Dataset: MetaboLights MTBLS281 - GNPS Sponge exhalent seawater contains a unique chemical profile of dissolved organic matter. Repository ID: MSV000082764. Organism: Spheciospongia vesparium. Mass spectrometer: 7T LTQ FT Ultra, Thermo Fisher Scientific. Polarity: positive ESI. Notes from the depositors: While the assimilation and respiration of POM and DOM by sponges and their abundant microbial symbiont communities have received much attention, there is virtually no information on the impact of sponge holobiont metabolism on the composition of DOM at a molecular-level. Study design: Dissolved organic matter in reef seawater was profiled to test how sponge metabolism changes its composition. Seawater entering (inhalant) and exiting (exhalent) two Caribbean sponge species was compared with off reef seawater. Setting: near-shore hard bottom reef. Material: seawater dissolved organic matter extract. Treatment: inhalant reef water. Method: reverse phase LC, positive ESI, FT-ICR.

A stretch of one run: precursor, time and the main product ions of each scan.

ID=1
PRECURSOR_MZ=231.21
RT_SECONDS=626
# ProductMz|Relative intensity
88.922|54
110.984|11
128.079|127
143.038|66
160.015|16
170.120|109
182.143|22
185.102|24
187.084|12
189.120|13
199.073|1000
202.119|12
203.076|26
213.004|135
214.237|33

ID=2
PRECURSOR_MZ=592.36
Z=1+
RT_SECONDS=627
# ProductMz|Relative intensity
177.092|36
222.992|23
265.073|29
353.168|23
397.275|44
438.924|35
440.131|26
464.223|23
496.886|26
498.005|31
502.539|27
503.237|25
504.189|46
512.034|26
529.057|39
531.169|26
532.099|29
533.200|38
539.315|36
546.065|30
547.028|71
548.243|141
549.203|46
555.465|26
556.273|175
557.097|88
559.847|43
560.365|30
562.304|40
570.874|42
573.349|72
574.182|1000
575.188|455
582.621|39
583.153|25
583.678|24

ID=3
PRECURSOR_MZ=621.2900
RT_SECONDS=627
# ProductMz|Relative intensity
231.137|30
245.219|50
257.072|29
259.230|73
301.072|30
303.044|35
304.090|95
305.201|35
318.071|46
319.056|21
398.212|22
408.445|18
426.226|426
427.146|26
500.283|101
531.199|23
548.254|24
549.339|48
559.177|85
560.155|52
561.116|19
567.288|19
568.147|18
575.178|33
576.284|26
577.285|122
578.344|33
584.606|27
585.205|104
585.880|29
589.083|19
590.959|42
591.528|19
603.210|1000
604.212|131
612.464|56

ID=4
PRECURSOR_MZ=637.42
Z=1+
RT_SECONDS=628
# ProductMz|Relative intensity
219.162|20
274.129|29
368.223|32
389.295|22
465.388|59
472.167|30
483.792|23
534.350|23
547.115|28
548.398|20
549.129|24
555.232|23
557.102|21
565.231|21
573.128|30
575.144|130
576.442|25
583.165|54
584.120|24
591.094|166
592.209|283
593.295|149
594.456|41
600.595|29
601.282|154
602.129|31
603.237|28
605.005|36
607.128|35
609.312|26
615.166|48
615.931|25
619.140|1000
620.219|353
627.673|78
628.449|129

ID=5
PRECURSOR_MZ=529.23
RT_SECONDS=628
# ProductMz|Relative intensity
293.033|23
402.279|27
410.314|22
413.278|24
423.200|25
431.488|30
441.019|25
443.709|23
444.299|36
448.037|27
450.233|32
454.126|24
457.205|30
464.337|40
465.151|32
466.210|34
467.289|97
468.329|39
469.173|32
470.178|28
475.212|32
475.911|22
482.431|34
483.382|139
484.266|52
485.211|143
485.853|42
492.186|64
493.149|155
494.151|101
498.353|24
506.785|46
510.168|106
511.093|1000
512.173|441
520.184|64

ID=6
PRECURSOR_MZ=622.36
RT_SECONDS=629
# ProductMz|Relative intensity
259.154|32
302.114|50
303.984|62
305.252|54
319.144|37
426.250|28
427.256|132
428.429|32
500.282|28
501.350|42
524.167|25
540.969|48
550.372|52
551.002|27
554.417|29
558.341|24
559.164|32
560.236|145
561.412|29
568.222|35
569.097|44
572.010|34
576.185|84
577.333|41
578.208|161
579.184|104
585.805|47
586.311|140
586.934|120
587.498|33
590.009|32
592.062|35
604.202|1000
605.140|579
606.261|29
612.994|78

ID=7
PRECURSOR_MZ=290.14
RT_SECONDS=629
# ProductMz|Relative intensity
158.882|20
175.087|21
176.054|47
183.027|22
187.191|21
188.098|24
189.030|35
190.146|100
196.082|34
202.009|36
213.132|60
216.266|32
218.243|21
226.179|30
229.982|59
231.014|45
234.124|36
242.268|29
243.115|55
244.094|148
245.130|98
246.184|129
247.125|33
248.050|55
254.217|40
255.171|31
258.167|104
260.179|61
261.087|31
262.188|62
271.075|100
272.073|1000
273.039|186
274.178|25
275.121|21
281.154|42

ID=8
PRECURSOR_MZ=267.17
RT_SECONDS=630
# ProductMz|Relative intensity
126.968|617
139.148|13
152.068|22
166.168|48
168.071|26
179.079|11
183.040|18
184.049|30
193.111|14
194.249|15
206.194|38
207.173|30
211.148|12
221.124|208
223.096|41
231.180|44
235.145|26
238.028|31
239.069|61
249.111|1000
250.227|39

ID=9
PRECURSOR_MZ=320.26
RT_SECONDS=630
# ProductMz|Relative intensity
108.912|31
110.059|28
110.999|37
119.003|36
121.001|117
123.957|33
125.954|31
135.165|63
149.079|47
159.147|34
161.065|50
175.070|31
178.105|38
188.909|37
192.199|130
206.061|23
215.197|50
243.032|24
246.066|32
249.094|25
256.281|42
258.269|39
260.220|43
262.219|29
274.154|251
275.051|57
276.162|184
284.095|83
285.282|27
287.976|32
290.163|39
292.253|51
302.134|1000
303.089|168
310.924|25
311.711|21

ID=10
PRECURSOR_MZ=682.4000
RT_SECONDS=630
# ProductMz|Relative intensity
334.138|27
490.849|61
536.259|39
554.142|83
555.171|36
576.963|59
595.128|31
599.269|29
600.075|64
602.532|83
619.133|35
620.100|146
621.311|84
622.062|30
623.281|32
628.331|62
633.010|31
634.158|47
637.382|38
638.187|185
639.230|61
640.661|36
642.371|50
646.251|221
646.930|150
650.150|74
651.428|71
652.204|43
654.965|27
658.178|33
660.180|31
660.778|65
663.342|75
664.173|1000
665.071|211
672.703|84

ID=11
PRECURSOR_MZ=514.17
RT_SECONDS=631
# ProductMz|Relative intensity
359.956|26
377.290|45
386.313|30
398.028|37
406.127|23
409.058|23
433.332|43
434.188|31
440.151|26
443.032|23
451.218|31
452.242|36
454.136|39
455.249|39
460.275|21
460.811|23
466.155|37
467.194|27
468.135|55
469.236|53
470.258|149
471.143|35
473.989|34
478.262|133
479.022|149
481.761|28
482.269|34
484.165|82
484.936|22
486.034|24
494.474|22
495.346|129
496.159|1000
497.108|209
498.177|21
504.518|62

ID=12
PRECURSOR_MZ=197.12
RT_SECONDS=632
# ProductMz|Relative intensity
107.091|43
133.002|19
134.973|522
137.030|18
150.941|27
155.022|31
160.984|109
169.061|16
178.086|11
178.993|1000
179.853|21

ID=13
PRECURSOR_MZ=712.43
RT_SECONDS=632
# ProductMz|Relative intensity
431.148|30
456.197|36
508.518|39
591.193|32
593.200|34
602.564|36
606.583|61
611.209|38
614.409|44
619.265|34
620.572|37
622.290|50
623.920|49
637.256|49
650.125|78
651.474|32
658.088|72
659.074|253
659.800|34
664.412|73
666.594|60
667.220|39
668.161|170
669.185|42
675.446|35
676.133|197
676.776|59
681.035|84
682.787|57
684.321|51
685.326|42
689.920|45
694.160|1000
695.107|337
697.344|49
702.573|38

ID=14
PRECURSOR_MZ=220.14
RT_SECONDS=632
# ProductMz|Relative intensity
124.033|10
137.170|11
138.035|26
146.176|24
148.068|39
151.944|20
160.106|48
161.059|20
162.107|46
164.090|28
165.047|10
174.045|75
175.080|54
175.942|79
176.905|40
178.063|69
183.968|24
190.010|22
191.113|15
192.090|111
193.154|11
201.966|810
203.059|1000
205.182|29
206.234|11

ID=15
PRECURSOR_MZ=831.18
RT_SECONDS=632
# ProductMz|Relative intensity
447.916|44
531.370|51
571.871|73
584.333|50
601.758|55
616.430|44
633.101|42
636.628|67
652.486|76
661.705|86
674.365|104
681.578|74
705.370|79
720.490|70
727.772|64
731.222|68
731.893|54
733.021|75
736.652|48
748.119|63
749.350|84
751.444|61
756.495|52
769.260|176
774.797|43
783.216|45
786.345|131
787.099|570
791.174|42
794.199|141
795.307|175
798.580|44
808.414|67
812.189|662
813.165|1000
814.111|134

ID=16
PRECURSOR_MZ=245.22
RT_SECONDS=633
# ProductMz|Relative intensity
128.039|68
160.029|274
199.097|17
203.141|12
212.993|10
217.036|20
226.945|129
228.188|1000

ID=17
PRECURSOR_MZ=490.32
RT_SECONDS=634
# ProductMz|Relative intensity
291.273|18
297.202|17
309.221|20
324.170|17
325.875|24
362.201|26
374.066|24
385.225|19
387.120|19
402.292|17
410.200|61
411.305|19
419.330|21
426.224|23
428.244|47
429.176|32
430.194|29
431.308|19
444.119|77
445.254|38
446.185|176
447.074|56
448.686|23
453.215|30
454.171|106
454.968|101
458.098|84
459.094|36
460.007|46
462.212|24
463.198|38
471.668|106
472.257|691
473.159|1000
480.777|45
481.398|62

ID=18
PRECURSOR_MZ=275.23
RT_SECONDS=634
# ProductMz|Relative intensity
128.027|225
134.915|14
160.031|724
161.033|12
176.897|12
178.950|15
186.233|11
188.035|27
189.129|11
191.173|21
193.110|22
201.178|18
202.054|19
203.171|17
204.060|26
205.108|24
211.039|20
215.132|53
216.088|38
217.011|21
218.127|20
225.257|13
229.008|101
230.067|42
231.046|99
232.116|45
233.070|43
239.045|32
240.200|21
243.024|28
244.160|23
245.155|18
247.077|124
252.042|23
257.014|1000
258.161|234

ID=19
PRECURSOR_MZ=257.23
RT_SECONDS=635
# ProductMz|Relative intensity
113.962|38
114.964|40
182.156|14
186.138|17
197.091|182
198.139|148
210.940|10
214.028|28
215.133|52
229.106|12
239.092|78
240.118|1000

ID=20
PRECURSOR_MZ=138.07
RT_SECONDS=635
# ProductMz|Relative intensity
80.114|23
81.940|238
84.084|40
93.033|76
95.060|111
96.035|1000
96.907|476
105.953|40
108.980|57
110.096|434
110.843|124
119.907|846
121.024|142

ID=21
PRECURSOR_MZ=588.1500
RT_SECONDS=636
# ProductMz|Relative intensity
257.230|20
286.191|28
444.221|20
459.324|25
460.349|46
469.208|19
486.378|26
496.985|22
500.143|20
501.231|19
510.136|35
512.305|19
514.207|31
515.046|43
525.274|43
526.090|41
527.154|19
528.098|1000
532.208|27
542.351|27
543.247|128
544.290|128
545.186|49
548.187|18
551.171|93
552.194|173
553.182|75
555.192|18
557.204|28
558.184|25
569.219|429
570.168|941
571.087|296
572.788|17
578.535|84
579.295|51

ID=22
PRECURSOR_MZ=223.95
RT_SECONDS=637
# ProductMz|Relative intensity
88.085|23
92.968|15
96.935|18
109.014|13
121.051|43
137.033|23
138.071|14
139.998|23
142.100|18
149.068|21
149.990|57
151.966|46
153.120|21
159.021|17
161.069|13
162.149|28
162.980|181
164.026|79
165.071|123
166.158|21
177.143|131
178.030|151
179.010|67
180.118|56
181.021|138
182.043|42
183.001|74
187.080|26
191.025|27
192.021|30
194.184|42
195.062|90
195.829|32
205.011|815
206.044|1000
207.117|116

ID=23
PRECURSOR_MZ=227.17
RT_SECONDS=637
# ProductMz|Relative intensity
85.001|12
96.927|11
107.072|14
108.885|11
124.140|12
134.976|14
139.008|26
144.980|35
149.197|24
151.099|16
153.000|28
155.058|15
158.958|10
165.049|45
167.212|71
168.112|38
169.196|23
170.991|12
179.002|32
181.012|119
182.196|97
183.184|130
185.105|37
185.966|16
191.007|67
195.015|65
196.090|30
196.996|36
199.178|82
200.074|29
209.023|1000
210.245|70
211.144|11

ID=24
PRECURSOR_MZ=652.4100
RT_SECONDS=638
# ProductMz|Relative intensity
265.102|14
309.087|23
353.170|14
371.128|13
415.366|14
441.155|24
485.031|17
500.366|15
524.437|20
529.192|12
532.052|14
547.277|29
554.533|13
564.336|14
566.379|12
572.654|21
580.180|12
587.880|24
590.139|29
591.208|20
591.849|15
598.461|15
599.383|17
604.476|15
606.359|14
608.243|52
616.258|70
617.167|58
622.245|18
624.971|13
634.147|409
635.127|1000
635.695|38
636.454|18
642.674|24
643.457|24

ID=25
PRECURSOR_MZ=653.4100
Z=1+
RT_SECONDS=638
# ProductMz|Relative intensity
310.179|16
321.249|12
352.986|23
354.182|19
364.979|15
371.299|14
397.748|16
442.091|22
485.750|15
494.009|14
503.305|13
525.914|22
526.510|31
562.206|14
575.852|20
581.236|14
582.145|20
591.297|30
592.140|29
593.186|16
599.286|18
607.082|61
607.875|17
609.208|99
610.108|23
616.716|20
617.246|111
618.051|12
621.338|33
622.154|14
626.030|12
631.403|14
635.186|801
636.139|1000
638.928|22
644.418|14

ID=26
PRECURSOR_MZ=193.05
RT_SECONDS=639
# ProductMz|Relative intensity
91.120|10
95.052|13
98.936|11
107.084|23
109.111|16
117.010|28
119.013|114
120.061|11
121.131|28
121.948|28
123.130|22
125.086|15
131.986|19
132.882|818
135.147|27
137.049|76
144.931|14
147.022|129
148.103|30
149.094|65
150.109|73
151.040|219
151.874|124
157.090|12
160.845|29
163.102|74
164.096|79
164.955|553
165.804|10
174.009|83
174.930|1000
175.948|130
177.967|188

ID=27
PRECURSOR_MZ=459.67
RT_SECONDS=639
# ProductMz|Relative intensity
262.259|27
304.007|28
334.215|36
358.070|28
359.270|26
361.340|30
372.205|37
372.993|28
378.099|32
379.049|65
380.009|28
382.120|27
386.267|38
394.287|32
396.270|28
397.214|107
398.135|110
399.261|77
401.206|45
402.228|48
413.075|103
414.165|195
415.151|204
416.191|249
418.286|29
422.989|198
424.132|197
425.042|28
427.324|56
429.090|54
430.931|31
432.308|28
441.142|1000
442.130|992
442.960|85
450.425|193

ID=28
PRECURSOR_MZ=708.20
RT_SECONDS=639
# ProductMz|Relative intensity
253.205|28
392.354|31
546.980|35
552.320|50
583.411|27
586.564|33
605.325|24
620.400|26
622.252|66
626.457|32
627.352|49
627.994|30
629.247|27
634.094|33
644.134|44
645.863|55
646.623|48
647.304|56
654.201|54
654.897|25
663.066|125
664.078|191
665.195|61
668.278|61
671.315|39
672.200|211
673.190|125
678.097|94
681.160|43
685.750|39
686.271|52
689.317|369
690.158|1000
691.040|159
695.913|44
698.888|103

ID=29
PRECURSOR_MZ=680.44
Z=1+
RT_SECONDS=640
# ProductMz|Relative intensity
264.995|33
309.006|82
327.020|19
352.990|52
397.132|41
415.362|23
476.181|23
484.824|23
529.197|28
547.198|64
565.039|27
573.610|21
582.598|19
591.304|85
608.408|25
617.295|38
618.030|29
618.795|38
633.912|39
634.493|31
635.195|1000
636.171|96
637.082|67
644.169|153
645.043|82
647.992|38
648.697|25
650.185|28
651.041|25
653.239|22
661.261|33
662.169|583
663.155|233
664.594|17
670.619|98
671.595|59

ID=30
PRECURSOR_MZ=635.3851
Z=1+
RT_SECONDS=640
# ProductMz|Relative intensity
221.106|72
265.099|60
309.135|30
353.109|43
383.148|26
397.295|30
406.251|28
441.126|27
449.284|29
471.139|29
489.205|42
503.237|46
531.301|26
533.176|29
547.197|86
565.473|29
573.115|93
573.917|39
581.349|28
589.331|34
591.247|243
592.424|29
598.338|35
599.132|126
599.946|80
602.830|69
603.779|41
604.329|36
607.598|34
610.688|33
613.449|28
617.108|1000
618.205|304
625.530|49
626.055|46
626.561|47

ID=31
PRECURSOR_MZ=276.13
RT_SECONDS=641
# ProductMz|Relative intensity
135.937|22
136.866|17
145.012|21
145.996|18
146.968|33
148.140|34
157.021|42
160.202|16
161.184|19
176.026|90
188.239|34
190.142|26
192.203|21
195.994|18
199.109|18
201.184|16
202.245|22
204.165|17
212.141|30
214.079|40
216.038|115
218.183|37
220.086|97
230.044|90
231.177|38
232.174|122
234.119|38
240.226|43
244.014|40
246.078|43
247.078|22
248.088|120
257.033|24
258.039|1000
259.108|210
267.116|20

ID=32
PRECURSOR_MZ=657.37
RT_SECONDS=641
# ProductMz|Relative intensity
306.091|31
435.407|31
495.961|42
514.489|36
530.577|38
541.076|35
557.294|87
559.097|36
569.209|44
569.960|51
577.155|59
585.148|44
586.133|64
595.345|164
596.374|80
597.252|41
603.623|53
611.280|35
613.069|204
613.573|81
614.299|150
616.754|34
618.079|31
620.471|33
621.130|177
622.061|115
622.580|40
625.480|34
626.768|36
627.314|36
629.461|35
635.667|35
638.285|95
639.209|1000
640.255|483
647.975|153

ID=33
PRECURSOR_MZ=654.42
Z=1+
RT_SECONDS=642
# ProductMz|Relative intensity
309.070|13
329.304|14
354.093|21
398.283|14
398.947|12
487.174|12
505.367|15
507.396|23
512.228|13
518.319|13
525.278|12
526.369|26
529.976|18
553.272|12
568.072|12
580.420|24
590.198|19
591.275|12
592.254|83
593.302|33
600.045|21
600.632|17
601.183|16
607.605|13
608.290|16
610.285|80
618.258|119
619.137|53
624.296|14
627.387|15
636.150|682
637.125|1000
637.719|40
644.662|34
645.463|23
646.104|14

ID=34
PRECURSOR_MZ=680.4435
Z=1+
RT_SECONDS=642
# ProductMz|Relative intensity
221.192|35
265.085|21
266.247|34
309.015|30
353.092|47
371.275|43
397.059|21
399.122|24
441.227|37
485.256|22
503.221|30
547.420|58
548.229|24
591.164|30
592.311|26
617.094|29
619.066|37
619.744|27
627.821|20
635.225|1000
636.155|367
637.216|115
638.161|31
644.605|19
645.257|51
646.258|45
651.079|22
653.319|38
658.811|49
662.227|19
663.026|403
663.535|103
664.176|75
666.252|34
671.778|79
672.485|29

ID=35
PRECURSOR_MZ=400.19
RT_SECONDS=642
# ProductMz|Relative intensity
180.105|11
204.190|11
228.158|13
238.049|11
248.230|22
266.212|45
283.226|15
283.896|13
303.159|12
309.140|14
310.217|10
312.330|10
318.102|15
320.130|71
321.124|19
328.073|11
329.229|15
337.140|12
338.124|345
338.983|12
340.113|22
346.098|39
347.280|26
354.234|57
355.081|25
356.183|200
358.168|22
364.151|230
365.035|63
368.153|22
369.142|16
371.334|11
372.173|13
382.172|1000
383.082|115

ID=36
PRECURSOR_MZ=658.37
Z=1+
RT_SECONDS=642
# ProductMz|Relative intensity
228.176|33
392.028|44
393.397|26
480.387|47
495.540|33
542.238|42
543.267|31
552.056|26
553.340|26
570.993|56
571.992|39
577.972|34
594.256|69
596.181|142
597.307|60
598.220|38
599.293|41
608.230|30
609.149|27
611.423|33
613.269|66
614.342|234
615.143|91
621.707|65
622.385|137
623.180|119
626.308|78
626.958|38
628.303|30
636.850|26
639.428|119
640.159|1000
641.095|566
642.545|35
646.440|47
648.804|138

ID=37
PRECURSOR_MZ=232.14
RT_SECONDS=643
# ProductMz|Relative intensity
186.152|18
188.100|10
189.983|22
199.956|23
200.954|18
204.077|23
214.043|177
215.062|1000

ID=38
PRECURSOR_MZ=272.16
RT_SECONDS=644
# ProductMz|Relative intensity
158.192|12
159.964|50
169.996|18
186.183|21
198.092|20
210.162|16
212.081|18
226.111|58
227.078|12
228.175|11
236.119|144
244.050|30
254.098|1000
254.990|27

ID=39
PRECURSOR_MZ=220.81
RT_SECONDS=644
# ProductMz|Relative intensity
110.008|41
124.017|26
134.075|17
134.940|21
135.895|32
138.023|18
142.972|31
145.811|18
147.087|23
149.001|17
157.059|22
159.048|31
159.930|33
161.138|103
162.167|35
163.094|33
163.796|45
165.169|86
174.079|141
174.958|139
176.209|180
177.015|190
178.009|117
179.051|182
184.006|23
185.178|59
187.827|22
189.163|25
190.144|26
190.978|37
192.048|122
193.111|203
202.016|1000
203.072|755
204.021|145
206.081|22

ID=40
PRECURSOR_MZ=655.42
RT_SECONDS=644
# ProductMz|Relative intensity
218.149|24
309.209|23
424.687|30
429.220|21
441.463|29
444.250|30
457.263|26
516.896|23
519.079|20
532.371|26
538.966|25
550.026|25
565.924|31
567.156|39
575.266|49
577.493|28
581.161|26
584.228|27
594.427|66
595.475|27
609.018|75
610.725|82
611.394|94
612.029|30
619.045|120
620.119|74
623.267|83
625.253|69
634.013|27
637.199|1000
638.108|365
638.955|55
639.839|26
640.891|33
643.777|20
646.010|109
